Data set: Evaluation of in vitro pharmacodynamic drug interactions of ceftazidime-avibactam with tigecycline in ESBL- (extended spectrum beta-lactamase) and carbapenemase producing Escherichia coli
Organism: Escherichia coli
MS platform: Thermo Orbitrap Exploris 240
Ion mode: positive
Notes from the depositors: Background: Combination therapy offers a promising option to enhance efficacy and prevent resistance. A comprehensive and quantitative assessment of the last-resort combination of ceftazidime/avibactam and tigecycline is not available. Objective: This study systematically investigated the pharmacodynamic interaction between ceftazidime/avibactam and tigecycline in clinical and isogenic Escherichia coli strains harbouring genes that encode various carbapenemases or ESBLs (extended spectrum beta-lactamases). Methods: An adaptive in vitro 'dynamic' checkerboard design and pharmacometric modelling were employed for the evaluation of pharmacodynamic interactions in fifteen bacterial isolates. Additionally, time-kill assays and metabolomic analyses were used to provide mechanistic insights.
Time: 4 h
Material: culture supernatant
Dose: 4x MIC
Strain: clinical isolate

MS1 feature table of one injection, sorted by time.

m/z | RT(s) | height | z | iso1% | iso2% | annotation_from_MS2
166.0861 | 346 | 4.0e6 | - | - | - | C9H12NO2+
72.0806 | 346 | 1.8e6 | - | - | - |
132.0653 | 347 | 1.6e6 | - | - | - |
122.0810 | 347 | 1.1e7 | - | - | - |
72.0806 | 347 | 1.8e6 | - | - | - |
120.0654 | 347 | 1.8e6 | - | - | - |
90.0548 | 347 | 1.6e6 | - | - | - | C3H8NO2+
118.0861 | 349 | 1.8e7 | 1 | 0 | - |
116.0705 | 349 | 1.6e7 | - | - | - |
86.0963 | 349 | 3.1e6 | - | - | - | C5H12N+
116.0705 | 354 | 1.6e7 | - | - | - |
132.1018 | 354 | 4.8e6 | - | - | - |
122.0810 | 356 | 1.0e7 | - | - | - |
132.0653 | 356 | 1.6e6 | - | - | - |
132.1017 | 357 | 5.3e6 | - | - | - |
72.0806 | 357 | 1.9e6 | - | - | - |
120.0653 | 357 | 1.8e6 | - | - | - |
118.0861 | 359 | 3.0e6 | - | - | - |
166.0860 | 360 | 3.9e6 | 1 | 10 | - | C9H12NO2+
86.0963 | 360 | 3.2e6 | - | - | - | C5H12N+
72.0806 | 360 | 1.9e6 | - | - | - |
90.0548 | 361 | 1.5e6 | - | - | - |
116.0704 | 362 | 1.5e7 | - | - | - |
122.0810 | 362 | 1.0e7 | 1 | 0 | - |
118.0861 | 362 | 2.8e6 | - | - | - |
120.0653 | 362 | 1.8e6 | - | - | - |
72.0806 | 368 | 1.7e6 | - | - | - |
116.0704 | 369 | 1.6e7 | - | - | - |
120.0653 | 369 | 1.6e6 | - | - | - |
215.1387 | 370 | 4.3e7 | 1 | 10 | - |
132.1017 | 370 | 5.0e6 | - | - | - | C6H14NO2+
133.0316 | 370 | 1.5e6 | - | - | - | C5H9O2S+
150.0581 | 372 | 6.2e6 | 1 | 5 | 3 | Methionine, C5H11NO2S [M+H]+
133.0316 | 372 | 1.5e6 | 1 | 6 | 4 | C5H9O2S+
72.0806 | 373 | 1.8e6 | - | - | - |
116.0704 | 375 | 1.6e7 | - | - | - |
247.1108 | 375 | 2.8e6 | 1 | 11 | 5 |
120.0653 | 380 | 1.6e6 | - | - | - |
118.0861 | 381 | 2.3e6 | - | - | - |
70.0650 | 383 | 2.6e6 | - | - | - |
132.1017 | 384 | 4.8e6 | - | - | - | C6H14NO2+
86.0963 | 384 | 3.2e6 | - | - | - | C5H12N+
72.0806 | 385 | 1.8e6 | - | - | - |
120.0653 | 385 | 1.5e6 | - | - | - |
116.0704 | 392 | 1.6e7 | - | - | - |
166.0861 | 395 | 3.6e6 | - | - | - | C9H12NO2+
132.1017 | 397 | 4.7e6 | - | - | - | C6H14NO2+
86.0963 | 397 | 3.1e6 | - | - | - | C5H12N+
150.0581 | 397 | 2.2e6 | - | - | - | Methionine, C5H11NO2S [M+H]+
72.0806 | 398 | 1.7e6 | - | - | - |
122.0810 | 399 | 1.0e7 | - | - | - |
116.0705 | 402 | 1.5e7 | - | - | - |
320.1714 | 402 | 1.5e6 | 1 | 16 | - | C15H22N5O3+
72.0806 | 404 | 1.9e6 | - | - | - |
86.0963 | 405 | 3.1e6 | - | - | - | C5H12N+
116.0704 | 406 | 1.6e7 | - | - | - |
122.0810 | 406 | 1.0e7 | 1 | 4 | - |
86.0963 | 407 | 2.8e6 | - | - | - | C5H12N+
118.0861 | 408 | 8.0e6 | 1 | 5 | - |
72.0806 | 408 | 5.8e6 | 1 | 5 | - |
86.0963 | 410 | 3.1e6 | - | - | - | C5H12N+
120.0653 | 411 | 1.5e6 | - | - | - |
150.0581 | 412 | 2.1e6 | - | - | - | Methionine, C5H11NO2S [M+H]+
86.0963 | 413 | 3.1e6 | - | - | - | C5H12N+
116.0704 | 415 | 2.1e7 | - | - | - |
122.0810 | 416 | 1.0e7 | - | - | - |
166.0861 | 416 | 3.7e6 | - | - | - | C9H12NO2+
72.0806 | 416 | 2.0e6 | - | - | - |
122.0810 | 418 | 1.0e7 | - | - | - |
120.0653 | 418 | 1.4e6 | - | - | - |
116.0704 | 419 | 2.8e7 | 1 | 13 | - |
132.1017 | 419 | 4.6e6 | - | - | - | C6H14NO2+
70.0650 | 421 | 9.1e6 | 1 | 6 | - |
116.0704 | 422 | 7.8e7 | 1 | 0 | - |
116.0704 | 423 | 7.8e7 | 1 | 0 | - |
70.0650 | 424 | 1.1e7 | 1 | 5 | - |
118.0860 | 424 | 2.5e6 | - | - | - |
72.0806 | 426 | 1.7e6 | - | - | - |
118.0860 | 427 | 3.0e6 | - | - | - |
120.0653 | 427 | 1.4e6 | - | - | - |
132.1017 | 431 | 4.7e6 | - | - | - |
166.0861 | 431 | 3.6e6 | - | - | - | C9H11NO2 [M+H]+
72.0806 | 431 | 1.7e6 | - | - | - |
122.0810 | 432 | 9.8e6 | - | - | - |
86.0963 | 432 | 3.1e6 | - | - | - | C5H12N+
118.0861 | 433 | 2.8e6 | - | - | - |
116.0704 | 435 | 1.6e7 | - | - | - |
150.0581 | 436 | 2.1e6 | - | - | - | Methionine, C5H11NO2S [M+H]+
132.1017 | 441 | 4.6e6 | - | - | - |
116.0705 | 444 | 1.6e7 | - | - | - |
118.0861 | 447 | 2.1e6 | - | - | - |
132.1017 | 452 | 4.6e6 | - | - | - | C6H14NO2+
122.0810 | 453 | 9.9e6 | - | - | - |
72.0806 | 453 | 1.7e6 | - | - | - |
120.0653 | 453 | 1.4e6 | - | - | - |
116.0704 | 454 | 1.6e7 | - | - | - |
166.0861 | 457 | 3.5e6 | - | - | - | C9H11NO2 [M+H]+
70.0650 | 457 | 2.5e6 | - | - | - |
86.0963 | 458 | 3.3e6 | - | - | - | C5H12N+
279.1336 | 459 | 2.4e6 | 1 | 15 | - |
